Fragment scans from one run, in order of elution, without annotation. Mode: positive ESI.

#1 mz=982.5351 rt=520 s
#M/Z | Abundance
184.074 | 100
86.097 | 23
125.000 | 12
982.540 | 11
185.077 | 5
198.090 | 3
946.561 | 3
71.074 | 3
98.985 | 2

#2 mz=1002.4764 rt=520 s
#M/Z | Abundance
184.074 | 100
86.097 | 26
1002.476 | 21
125.000 | 13
91.933 | 7
185.078 | 4
71.074 | 4
91.927 | 2

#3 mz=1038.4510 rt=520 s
#M/Z | Abundance
184.074 | 100
1038.450 | 22
86.097 | 19
125.000 | 15
91.931 | 8
185.077 | 5
259.169 | 4

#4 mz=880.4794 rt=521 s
#M/Z | Abundance
184.074 | 100
86.097 | 17
880.481 | 12
125.000 | 11
185.077 | 4
91.930 | 3

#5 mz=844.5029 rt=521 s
#M/Z | Abundance
184.074 | 100
86.097 | 25
844.502 | 15
125.000 | 14
91.929 | 4
60.082 | 4
104.108 | 3
185.078 | 2
71.074 | 2

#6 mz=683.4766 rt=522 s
#M/Z | Abundance
59.061 | 100
91.058 | 17
429.089 | 11
359.029 | 10
73.048 | 7
355.070 | 6
239.095 | 6
225.042 | 5
91.930 | 5
285.010 | 4
299.063 | 4
167.056 | 4

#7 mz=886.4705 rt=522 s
#M/Z | Abundance
184.074 | 100
86.097 | 25
125.000 | 11
185.077 | 8
91.931 | 8
814.515 | 3

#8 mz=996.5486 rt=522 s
#M/Z | Abundance
184.074 | 100
86.097 | 24
125.000 | 16
996.556 | 7
960.567 | 5
185.077 | 5
91.928 | 4
91.934 | 3

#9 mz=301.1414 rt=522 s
#M/Z | Abundance
301.142 | 100
106.066 | 11
102.092 | 7
91.932 | 3
245.077 | 2
240.244 | 2

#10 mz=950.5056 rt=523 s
#M/Z | Abundance
184.074 | 100
86.097 | 26
950.508 | 18
125.000 | 14
198.089 | 7
185.077 | 6
91.932 | 4
914.530 | 3
71.074 | 3
139.016 | 2

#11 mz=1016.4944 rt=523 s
#M/Z | Abundance
184.074 | 100
1016.493 | 33
86.097 | 29
125.000 | 15
198.089 | 11
185.078 | 6
91.929 | 4
71.073 | 3
98.984 | 2
104.108 | 2
139.016 | 2

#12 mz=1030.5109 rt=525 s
#M/Z | Abundance
184.074 | 100
86.097 | 38
1030.509 | 28
125.000 | 17
198.089 | 9
104.108 | 3
185.078 | 3

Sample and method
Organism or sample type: Homo sapiens
Acquired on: Q-Exactive
Preparation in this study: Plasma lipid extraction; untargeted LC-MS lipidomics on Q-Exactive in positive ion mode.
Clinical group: early-stage lung cancer
Material: plasma
Method: positive mode LC-MS, Q-Exactive
Title: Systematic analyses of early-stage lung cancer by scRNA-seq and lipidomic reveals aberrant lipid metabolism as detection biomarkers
